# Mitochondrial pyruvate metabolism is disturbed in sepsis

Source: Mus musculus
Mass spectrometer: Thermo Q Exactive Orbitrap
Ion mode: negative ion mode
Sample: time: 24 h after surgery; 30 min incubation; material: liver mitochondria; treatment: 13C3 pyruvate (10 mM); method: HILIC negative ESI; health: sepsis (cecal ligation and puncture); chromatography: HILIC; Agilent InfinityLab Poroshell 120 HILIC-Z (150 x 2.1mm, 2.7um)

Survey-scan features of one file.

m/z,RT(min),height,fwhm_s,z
87.045,19.35,1.9e7,5,-
87.045,19.37,2.0e7,2,-
87.045,19.40,2.0e7,6,-
87.045,19.48,1.9e7,3,-
87.045,19.62,2.0e7,5,-
115.921,19.66,2.7e7,37,-
87.045,19.80,2.0e7,13,-
87.045,19.89,2.1e7,6,-
115.921,19.93,2.1e7,4,-
87.045,19.94,2.1e7,2,-
212.074,19.96,2.0e7,44,-
87.045,19.98,2.1e7,5,-
87.045,20.15,2.2e7,2,-
87.045,20.26,2.2e7,10,-
115.921,20.29,2.6e7,28,-
87.045,20.42,2.2e7,4,-
87.045,20.45,2.1e7,3,-
159.102,20.51,2.1e7,2,-
159.102,20.55,3.9e7,2,-
115.921,20.64,2.3e7,5,-
159.102,20.65,7.8e7,7,-
212.074,20.66,1.7e7,6,-
87.045,20.75,2.3e7,3,-
87.045,20.77,2.6e7,6,-
115.920,20.77,2.4e7,7,-
159.102,20.80,1.2e8,5,1
115.921,20.85,2.1e7,3,-
212.074,20.92,1.8e7,18,-
87.045,20.94,2.6e7,27,-
115.920,20.95,2.6e7,8,-
115.920,21.02,2.3e7,2,-
212.074,21.08,1.7e7,5,-
212.074,21.15,1.8e7,8,-
157.087,21.21,1.6e7,7,-
157.087,21.29,2.5e7,5,-
157.087,21.36,2.9e7,15,1
115.921,21.43,2.8e7,32,-
87.045,21.61,2.2e7,3,-
115.921,21.71,2.4e7,4,-
212.128,21.72,2.9e7,20,1
87.045,21.75,2.2e7,4,-
115.920,21.84,2.5e7,3,-
115.921,21.90,2.3e7,5,-
87.045,21.90,2.2e7,3,-
115.921,21.94,2.7e7,24,-
87.045,21.97,2.2e7,5,-
300.252,22.19,3.7e7,23,1
212.074,22.21,1.9e7,58,-
87.045,22.24,2.3e7,8,-
212.074,22.33,1.9e7,9,-
115.921,22.40,2.7e7,9,-
212.074,22.45,2.0e7,10,-
87.045,22.51,2.1e7,5,-
115.920,22.54,2.8e7,22,-
212.074,22.59,2.0e7,10,-
87.045,22.77,2.4e7,28,-
141.092,22.78,2.0e7,21,1
214.144,22.82,1.8e7,17,1
115.920,22.91,2.8e7,5,-
228.123,22.98,5.2e7,16,1
115.921,22.99,2.8e7,8,-
212.128,23.02,6.3e7,15,-
212.074,23.09,2.1e7,24,-
212.074,23.12,2.2e7,2,-
226.144,23.13,3.6e8,7,1
115.920,23.14,3.0e7,15,-
128.108,23.14,2.2e7,6,-
254.139,23.24,3.5e7,17,1
115.921,23.24,2.5e7,5,-
87.045,23.30,2.2e7,4,-
87.045,23.33,2.2e7,7,-
115.920,23.35,2.7e7,5,-
87.045,23.45,2.1e7,3,-
211.133,23.52,2.0e7,20,1
115.920,23.53,2.9e7,14,-
87.045,23.64,2.1e7,9,-
212.074,23.64,2.3e7,41,-
115.920,23.66,2.8e7,10,-
115.920,23.77,2.8e7,5,-
87.045,23.77,2.3e7,6,-
87.045,23.85,2.1e7,2,-
300.252,23.86,1.9e7,17,1
212.074,23.94,2.5e7,15,-
87.045,23.97,2.2e7,17,-
242.139,24.03,4.3e8,9,1
115.920,24.03,2.4e7,6,-
485.285,24.03,1.6e7,12,1
242.139,24.09,4.0e8,8,-
284.258,24.09,3.9e7,17,1
294.169,24.09,1.7e7,15,1
115.920,24.13,2.3e7,3,-
73.029,24.20,2.1e7,3,-
115.920,24.21,2.9e7,3,-
73.029,24.26,5.8e7,3,-
73.029,24.28,7.4e7,5,-
115.920,24.29,3.1e7,6,-
226.144,24.30,8.3e8,12,1
170.118,24.30,5.1e7,18,1
454.298,24.30,2.9e7,14,1
87.045,24.30,2.2e7,36,-
73.029,24.31,7.7e7,8,-
115.920,24.34,2.8e7,3,-
453.295,24.35,1.1e8,14,-
73.029,24.43,6.3e7,8,-
115.920,24.47,2.4e7,4,-
115.920,24.60,2.6e7,3,-
156.103,24.61,2.1e7,3,-
212.074,24.63,2.6e7,31,-
115.920,24.65,2.7e7,7,-
156.103,24.73,6.5e7,6,-
115.920,24.78,2.8e7,4,-
87.045,24.78,2.1e7,3,-
229.143,24.78,2.1e7,14,1
141.092,24.79,1.9e7,3,-
156.103,24.80,9.1e7,5,-
311.196,24.84,1.6e7,14,-
156.103,24.88,9.1e7,11,-
141.092,24.88,3.9e7,6,1
115.920,24.88,2.8e7,5,-
298.200,24.88,2.6e7,17,1
115.920,24.92,2.3e7,3,-
212.074,24.93,2.7e7,21,-
115.920,24.99,3.2e7,9,-
280.190,25.01,4.5e7,24,1
141.092,25.01,3.2e7,14,-
212.074,25.01,2.9e7,5,-
210.149,25.01,1.8e7,43,-
256.154,25.08,2.1e7,15,-
212.074,25.10,2.8e7,8,-
212.074,25.27,2.7e7,5,-
312.216,25.33,3.3e7,16,1
212.074,25.34,2.8e7,4,-
212.074,25.41,2.9e7,5,-
240.159,25.42,5.9e7,13,1
87.045,25.42,3.0e7,17,-
115.921,25.42,2.2e7,2,-
156.103,25.45,2.2e7,8,-
212.074,25.52,2.8e7,8,-
115.920,25.56,2.3e7,10,-
212.074,25.60,2.8e7,2,-
156.103,25.60,1.7e7,8,-
87.045,25.63,2.3e7,12,-
115.920,25.64,2.5e7,5,-
115.921,25.75,2.7e7,6,-
282.206,25.81,2.2e7,32,-
115.920,25.84,2.6e7,6,-
87.045,25.84,2.1e7,6,-
115.921,25.94,2.6e7,6,-
212.074,25.95,3.1e7,24,-
115.921,25.97,3.0e7,8,-
239.059,26.00,1.7e7,16,1
115.921,26.10,2.8e7,3,-
385.268,26.11,1.8e7,13,1
115.921,26.13,2.7e7,6,-
115.920,26.23,2.9e7,3,-
198.186,26.27,2.4e7,13,1
115.920,26.31,3.1e7,9,-
141.017,26.38,3.0e7,7,-
212.074,26.39,3.2e7,24,-
130.944,26.51,2.1e7,235,-
212.074,26.53,3.2e7,5,-
115.920,26.54,3.8e7,10,-
342.226,26.54,3.6e7,19,1
282.206,26.54,2.2e7,26,1
210.149,26.54,2.1e7,18,1
156.103,26.54,1.8e7,75,-
141.017,26.55,7.0e7,11,1
353.242,26.60,1.6e7,13,1
348.263,26.62,2.8e7,16,-
280.190,26.63,4.5e7,22,1
212.074,26.64,3.2e7,5,-
87.045,26.68,2.2e7,11,-
212.074,26.71,3.2e7,6,-
115.920,26.74,3.7e7,6,-
141.017,26.76,4.7e7,4,-
87.045,26.82,2.2e7,5,-
341.242,26.82,2.0e7,19,1
141.017,26.85,3.9e7,6,-
87.045,26.85,2.1e7,3,-
115.920,26.87,3.8e7,9,-
212.074,26.93,3.3e7,6,-
87.045,26.93,2.2e7,3,-
367.258,26.99,1.8e8,13,1
212.074,27.00,3.5e7,7,-
87.045,27.01,2.3e7,21,-
141.017,27.07,3.1e7,7,-
399.321,27.09,1.8e7,19,1
115.920,27.17,3.2e7,9,-
326.304,27.19,8.6e7,14,1
212.074,27.19,3.6e7,10,-
230.175,27.30,2.3e7,13,1
212.074,27.35,3.5e7,7,-
87.045,27.35,2.1e7,14,-
212.074,27.39,3.4e7,6,-
130.944,27.40,1.7e7,3,-
115.920,27.41,3.2e7,8,-
212.074,27.53,3.8e7,7,-
115.920,27.54,3.1e7,8,-
130.944,27.55,1.6e7,72,-
369.274,27.57,2.6e7,14,1
